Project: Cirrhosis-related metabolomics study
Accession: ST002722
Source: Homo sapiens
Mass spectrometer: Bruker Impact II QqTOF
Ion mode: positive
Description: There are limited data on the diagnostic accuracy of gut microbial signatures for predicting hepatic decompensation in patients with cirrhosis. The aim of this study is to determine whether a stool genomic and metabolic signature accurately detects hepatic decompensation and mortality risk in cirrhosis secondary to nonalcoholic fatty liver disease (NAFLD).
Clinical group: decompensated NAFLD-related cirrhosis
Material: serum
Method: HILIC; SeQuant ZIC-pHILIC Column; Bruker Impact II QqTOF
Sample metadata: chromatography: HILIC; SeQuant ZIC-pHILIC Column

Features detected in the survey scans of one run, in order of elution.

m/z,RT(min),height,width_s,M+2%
701.6923,4.01,1.4e3,122,-
803.3647,4.01,1.1e3,57,-
707.8947,4.01,9.1e2,51,-
582.2454,4.06,2.2e3,104,-
754.1281,4.06,2.0e3,89,-
762.9347,4.06,2.0e3,74,-
780.1475,4.06,1.9e3,60,-
730.7138,4.06,1.8e3,83,-
803.7599,4.06,1.8e3,69,-
721.9084,4.06,1.7e3,116,-
737.1132,4.06,1.7e3,86,-
905.6205,4.06,1.6e3,47,-
742.1219,4.06,1.5e3,104,-
228.1962,4.06,1.5e3,48,-
779.9474,4.06,1.5e3,45,-
163.0757,4.06,1.4e3,18,-
821.1737,4.06,1.4e3,77,-
731.3126,4.06,1.4e3,54,-
698.8925,4.06,1.3e3,89,-
690.0858,4.06,1.3e3,89,-
838.5817,4.06,1.3e3,57,-
836.0828,4.06,1.3e3,104,-
658.4585,4.06,1.3e3,54,-
704.6956,4.06,1.2e3,66,-
750.9256,4.06,1.2e3,66,-
743.1127,4.06,1.1e3,53,-
680.3089,4.06,1.1e3,24,-
857.5880,4.06,1.1e3,27,-
807.3127,4.06,1.0e3,27,-
836.3818,4.06,1.0e3,59,-
765.3419,4.06,1.0e3,60,-
716.4996,4.11,2.3e3,149,-
803.5599,4.11,2.2e3,128,-
745.1235,4.11,2.1e3,54,-
771.7412,4.11,2.1e3,83,-
124.0508,4.11,2.0e3,15,-
133.0524,4.11,2.0e3,24,-
681.4788,4.11,1.9e3,83,-
759.9316,4.11,1.9e3,66,-
730.9106,4.11,1.8e3,101,-
725.1073,4.11,1.8e3,110,-
736.9152,4.11,1.7e3,89,-
786.1519,4.11,1.7e3,80,-
742.3215,4.11,1.7e3,119,-
740.1147,4.11,1.7e3,54,-
719.3033,4.11,1.7e3,69,-
745.3231,4.11,1.6e3,95,-
713.2990,4.11,1.6e3,101,-
728.5095,4.11,1.6e3,98,-
753.9292,4.11,1.6e3,122,-
704.2982,4.11,1.5e3,116,-
783.1495,4.11,1.5e3,107,-
833.1800,4.11,1.5e3,45,-
827.5733,4.11,1.4e3,69,-
815.7673,4.11,1.4e3,74,-
798.2819,4.11,1.4e3,21,-
785.9523,4.11,1.3e3,45,-
841.5862,4.11,1.2e3,103,-
701.9899,4.11,1.2e3,62,-
666.2539,4.11,1.1e3,21,-
684.0806,4.11,1.1e3,68,-
887.1185,4.11,1.1e3,48,-
763.7346,4.11,1.0e3,42,-
769.3293,4.11,1.0e3,21,-
744.9204,4.11,9.7e2,24,-
751.3258,4.16,2.2e3,72,-
757.1299,4.16,2.0e3,51,-
751.1247,4.16,1.9e3,51,-
847.5882,4.16,1.8e3,104,-
249.1332,4.16,1.8e3,24,-
459.2600,4.16,1.8e3,27,-
774.3428,4.16,1.7e3,89,-
742.7199,4.16,1.7e3,92,-
700.3048,4.16,1.6e3,18,-
785.5450,4.16,1.5e3,48,-
725.3067,4.16,1.4e3,86,-
843.5870,4.16,1.4e3,65,-
716.1035,4.16,1.3e3,101,-
821.3736,4.16,1.3e3,63,-
754.7257,4.16,1.2e3,104,-
785.7558,4.16,1.1e3,48,-
897.6235,4.16,1.1e3,77,-
693.0850,4.16,1.0e3,83,-
526.2660,4.16,1.0e3,18,-
709.1628,4.16,1.0e3,36,-
865.1053,4.16,9.8e2,24,-
753.0221,4.16,9.6e2,21,-
934.6478,4.16,9.5e2,45,-
760.1309,4.20,2.2e3,69,-
757.5292,4.20,2.0e3,77,-
739.7173,4.20,1.9e3,101,-
243.1333,4.20,1.8e3,12,-
818.3715,4.20,1.7e3,60,-
876.6058,4.20,1.7e3,36,-
815.3696,4.20,1.6e3,69,-
818.1719,4.20,1.5e3,44,-
719.1016,4.20,1.5e3,60,-
789.7470,4.20,1.5e3,41,-
751.7238,4.20,1.4e3,80,-
829.9806,4.20,1.3e3,69,-
786.9472,4.20,1.3e3,50,-
829.7804,4.20,1.2e3,45,-
696.0842,4.20,1.2e3,51,-
851.0887,4.20,1.1e3,12,-
825.5686,4.20,1.1e3,51,-
833.3772,4.20,1.1e3,47,-
812.1662,4.20,1.1e3,36,-
722.7015,4.20,1.1e3,35,-
868.8518,4.20,1.1e3,27,-
832.7827,4.20,1.1e3,30,-
897.8744,4.20,1.1e3,24,-
938.6501,4.20,8.9e2,21,-
791.9552,4.25,2.3e3,51,-
768.7368,4.25,2.0e3,66,-
780.3486,4.25,1.9e3,66,-
901.6289,4.25,1.8e3,30,-
757.3305,4.25,1.8e3,60,-
756.9311,4.25,1.8e3,113,-
798.1578,4.25,1.8e3,60,-
800.9601,4.25,1.8e3,63,-
806.7643,4.25,1.7e3,38,-
684.4775,4.25,1.5e3,66,-
879.6057,4.25,1.5e3,21,-
801.3540,4.25,1.5e3,57,-
854.3465,4.25,1.5e3,54,-
707.6918,4.25,1.4e3,66,-
923.6397,4.25,1.4e3,24,-
890.6192,4.25,1.4e3,98,-
858.5936,4.25,1.3e3,39,-
809.3671,4.25,1.3e3,45,-
743.5148,4.25,1.2e3,30,-
832.9827,4.25,1.2e3,41,-
859.2018,4.25,1.2e3,29,-
905.3766,4.25,1.2e3,21,-
865.3524,4.25,1.2e3,45,-
850.3877,4.25,1.1e3,38,-
908.6353,4.25,1.1e3,21,-
690.2880,4.25,1.1e3,15,-
847.3905,4.25,1.1e3,54,-
841.9873,4.25,1.0e3,32,-
887.3664,4.25,1.0e3,21,-
679.9786,4.25,9.7e2,41,-
847.9922,4.25,9.7e2,21,-
753.0221,4.25,9.6e2,21,-
731.1796,4.25,9.5e2,27,-
786.5483,4.30,2.4e3,63,-
783.5496,4.30,2.4e3,57,-
763.1348,4.30,2.2e3,74,-
763.3328,4.30,2.1e3,66,-
792.3545,4.30,2.0e3,57,-
783.3460,4.30,2.0e3,45,-
777.3456,4.30,2.0e3,57,-
789.3523,4.30,1.9e3,77,-
760.3307,4.30,1.9e3,83,-
748.3260,4.30,1.9e3,80,-
742.9201,4.30,1.8e3,74,-
232.1545,4.30,1.8e3,39,-
803.9609,4.30,1.8e3,74,-
788.9522,4.30,1.8e3,54,-
789.1528,4.30,1.8e3,80,-
771.9377,4.30,1.8e3,72,-
769.1374,4.30,1.7e3,86,-
733.9128,4.30,1.6e3,104,-
716.3013,4.30,1.6e3,107,-
109.0766,4.30,1.6e3,30,-
777.9423,4.30,1.6e3,66,-
827.1770,4.30,1.4e3,48,-
812.7663,4.30,1.4e3,74,-
824.1752,4.30,1.4e3,48,-
791.7563,4.30,1.4e3,101,-
414.3014,4.30,1.3e3,18,-
788.7543,4.30,1.3e3,98,-
829.0756,4.30,1.3e3,72,-
823.9754,4.30,1.3e3,42,-
875.6114,4.30,1.2e3,18,-
670.4725,4.30,1.1e3,59,-
826.7775,4.30,1.1e3,41,-
898.1210,4.30,1.1e3,21,-
738.6850,4.30,1.1e3,12,-
689.8176,4.30,1.0e3,29,-
844.0808,4.30,1.0e3,21,-
844.3891,4.30,9.9e2,54,-
706.8281,4.30,9.7e2,44,-
894.3677,4.30,9.1e2,27,-
692.6534,4.30,9.0e2,35,-
699.0864,4.30,8.8e2,12,-
736.5154,4.36,2.4e3,69,-
763.5302,4.36,2.4e3,86,-
818.5691,4.36,2.3e3,74,-
690.4813,4.36,2.3e3,69,-
754.3274,4.36,2.2e3,66,-
830.5750,4.36,2.2e3,24,-
774.7396,4.36,2.2e3,60,-
795.1552,4.36,2.0e3,51,-
777.7435,4.36,2.0e3,39,-
765.7355,4.36,2.0e3,89,-
812.3684,4.36,1.9e3,57,-
861.5953,4.36,1.8e3,74,-
739.3206,4.36,1.7e3,128,-
792.1529,4.36,1.7e3,86,-
804.1614,4.36,1.7e3,62,-
809.7660,4.36,1.6e3,57,-
722.3053,4.36,1.6e3,86,-
745.9197,4.36,1.6e3,57,-
800.7611,4.36,1.6e3,51,-
801.1587,4.36,1.6e3,80,-
780.7436,4.36,1.6e3,89,-
794.7562,4.36,1.6e3,74,-
818.7709,4.36,1.5e3,27,-
844.7886,4.36,1.5e3,21,-
807.1623,4.36,1.5e3,48,-
716.6707,4.36,1.5e3,27,-
830.1790,4.36,1.5e3,45,-
722.1051,4.36,1.5e3,107,-
774.9408,4.36,1.5e3,130,-
839.1802,4.36,1.5e3,36,-
777.1436,4.36,1.5e3,89,-
809.9625,4.36,1.4e3,38,-
775.5369,4.36,1.4e3,48,-
786.7431,4.36,1.4e3,33,-
757.7204,4.36,1.3e3,33,-
894.6138,4.36,1.3e3,41,-
769.3391,4.36,1.3e3,27,-
766.3363,4.36,1.3e3,80,-
838.7843,4.36,1.3e3,50,-
767.5270,4.36,1.2e3,30,-
785.5572,4.36,1.2e3,18,-
856.4013,4.36,1.2e3,18,-
868.2021,4.36,1.1e3,27,-
733.3158,4.36,1.1e3,36,-
711.4962,4.36,1.1e3,86,-
862.2010,4.36,1.1e3,29,-
714.3318,4.36,1.0e3,42,-
697.3213,4.36,1.0e3,29,-
740.3148,4.36,9.6e2,18,-
840.5772,4.36,9.3e2,24,-
772.1380,4.41,2.1e3,42,-
797.9568,4.41,2.0e3,66,-
786.3507,4.41,1.8e3,80,-
766.1355,4.41,1.8e3,66,-
765.9335,4.41,1.7e3,51,-
745.7184,4.41,1.7e3,42,-
812.5651,4.41,1.7e3,42,-
768.9367,4.41,1.6e3,89,-
699.4880,4.41,1.6e3,63,-
728.3065,4.41,1.4e3,48,-
748.9202,4.41,1.4e3,59,-
835.9844,4.41,1.2e3,45,-
783.9446,4.41,1.2e3,86,-
716.7002,4.41,1.2e3,29,-
861.8506,4.41,1.1e3,24,-
704.3303,4.41,1.1e3,32,-
826.5690,4.41,1.1e3,66,-
769.5259,4.41,9.8e2,29,-
548.3712,4.45,1.7e3,17,-
542.3248,4.45,1.4e3,35,-
480.3462,4.45,1.2e3,32,-
136.0394,4.50,1.7e3,17,-
508.3417,4.50,1.2e3,32,-
812.7710,4.55,7.9e2,17,-
801.7510,4.55,7.2e2,23,-
667.9689,4.55,7.2e2,29,-
989.6595,4.60,2.1e3,26,-
782.5557,4.60,1.3e3,17,-
723.5078,4.60,6.5e2,23,-
125.0713,4.70,1.7e3,133,-
853.9941,4.70,7.7e2,17,-
176.0708,4.74,2.0e3,23,-
130.0656,4.74,1.8e3,17,-
154.0690,4.79,1.3e3,38,-
904.5926,4.79,8.2e2,17,-
712.3310,4.79,7.2e2,17,-
482.3274,4.84,1.9e3,20,-
121.0650,4.89,1.7e3,20,-
139.0755,4.89,1.3e3,17,-
621.3065,4.89,1.3e3,26,-
716.3005,4.89,7.6e2,23,-
585.2727,4.89,6.9e2,21,-
798.7430,4.89,6.0e2,23,-
189.1122,4.94,2.4e3,44,-
171.1012,4.94,2.2e3,44,-
482.3237,4.94,2.0e3,50,-
597.3061,4.94,1.4e3,26,-
206.1388,4.94,1.1e3,38,-
818.7545,4.94,8.0e2,23,-
699.4764,4.94,7.5e2,20,-
160.0968,4.99,2.2e3,24,-
132.1024,4.99,1.2e3,41,-
116.0707,4.99,9.5e2,29,-
601.2636,4.99,9.2e2,15,-
475.2077,4.99,9.0e2,24,-
749.3918,4.99,8.4e2,12,-
415.2128,4.99,7.8e2,24,-
790.0434,4.99,7.7e2,12,-
812.7561,4.99,6.9e2,12,-
301.1193,4.99,6.8e2,15,-
100.0762,5.04,2.2e3,15,-
271.1658,5.04,2.1e3,21,-
118.0868,5.04,1.1e3,50,-
751.0286,5.04,1.0e3,29,-
739.0120,5.04,9.6e2,18,-
780.3696,5.04,9.0e2,26,-
868.4031,5.04,6.7e2,23,-
850.5957,5.09,1.2e3,27,-
681.4815,5.09,8.0e2,35,-
845.5887,5.09,7.3e2,21,-
750.6887,5.14,1.6e3,36,-
526.2665,5.14,1.4e3,30,-
782.7148,5.14,1.2e3,27,-
763.0309,5.14,9.7e2,26,-
979.5942,5.19,1.7e3,18,-
786.7421,5.19,1.2e3,30,-
699.8227,5.19,1.2e3,27,-
771.7377,5.19,1.2e3,38,-
847.9907,5.19,8.6e2,27,-
787.8776,5.19,8.3e2,12,-
749.5211,5.19,8.0e2,27,-
228.1959,5.24,1.4e3,53,-
750.8613,5.24,1.3e3,30,-
711.6653,5.24,1.2e3,38,-
145.0491,5.24,1.1e3,18,-
829.0742,5.24,9.9e2,15,-
694.8187,5.24,8.9e2,15,-
546.2565,5.29,2.2e3,18,-
675.4714,5.29,1.2e3,62,-
770.0369,5.29,1.0e3,30,-
748.5255,5.33,2.3e3,39,-
750.5238,5.33,2.0e3,42,-
738.5147,5.33,1.9e3,30,-
755.6937,5.33,1.9e3,27,-
743.6851,5.33,1.8e3,38,-
733.8442,5.33,1.5e3,56,-
806.7275,5.33,1.5e3,24,-
821.9672,5.33,1.4e3,41,-
731.3432,5.33,1.4e3,74,-
709.8270,5.33,1.3e3,30,-
827.7695,5.33,1.2e3,24,-
697.6542,5.33,1.0e3,47,-
743.5194,5.38,1.9e3,41,-
823.5675,5.38,1.9e3,30,-
768.5336,5.38,1.8e3,50,-
702.4878,5.38,1.8e3,42,-
758.1942,5.38,1.8e3,53,-
836.1822,5.38,1.7e3,36,-
812.7620,5.38,1.7e3,21,-
821.7691,5.38,1.7e3,24,-
973.6786,5.38,1.7e3,21,-
780.9391,5.38,1.7e3,30,-
795.3525,5.38,1.6e3,42,-
768.0317,5.38,1.6e3,39,-
738.6799,5.38,1.6e3,39,-
794.7177,5.38,1.6e3,27,-
865.3982,5.38,1.5e3,36,-
756.0190,5.38,1.5e3,24,-
767.5352,5.38,1.5e3,30,-
877.0050,5.38,1.5e3,27,-
726.5047,5.38,1.5e3,47,-
721.5030,5.38,1.5e3,59,-
745.8527,5.38,1.5e3,21,-
827.3778,5.38,1.4e3,47,-
836.3860,5.38,1.4e3,18,-
704.8232,5.38,1.4e3,24,-
782.3775,5.38,1.3e3,38,-
719.0015,5.38,1.3e3,47,-
758.0269,5.38,1.3e3,39,-
830.7685,5.38,1.2e3,47,-
856.9885,5.38,1.2e3,18,-
758.6853,5.38,1.1e3,30,-
789.9409,5.38,1.1e3,24,-
842.3817,5.38,1.1e3,30,-
704.6563,5.38,1.1e3,56,-
856.5949,5.43,2.2e3,24,-
877.6044,5.43,2.1e3,24,-
836.5762,5.43,1.9e3,24,-
848.5878,5.43,1.9e3,27,-
888.6146,5.43,1.9e3,36,-
824.3757,5.43,1.8e3,50,-
841.5814,5.43,1.8e3,27,-
894.6225,5.43,1.8e3,36,-
868.5994,5.43,1.7e3,33,-
714.4976,5.43,1.7e3,42,-
736.3495,5.43,1.7e3,24,-
868.4007,5.43,1.7e3,18,-
897.6249,5.43,1.7e3,24,-
801.3601,5.43,1.6e3,30,-
763.3595,5.43,1.6e3,36,-
838.5850,5.43,1.6e3,42,-
871.4034,5.43,1.6e3,21,-
775.0425,5.43,1.6e3,36,-
903.6227,5.43,1.6e3,27,-
753.3581,5.43,1.5e3,36,-
868.0041,5.43,1.5e3,33,-
725.5035,5.43,1.5e3,47,-
765.3649,5.43,1.5e3,36,-
871.2019,5.43,1.5e3,15,-
716.6676,5.43,1.5e3,56,-
839.1813,5.43,1.5e3,18,-
844.7802,5.43,1.5e3,27,-
780.2056,5.43,1.5e3,24,-
841.9817,5.43,1.5e3,18,-
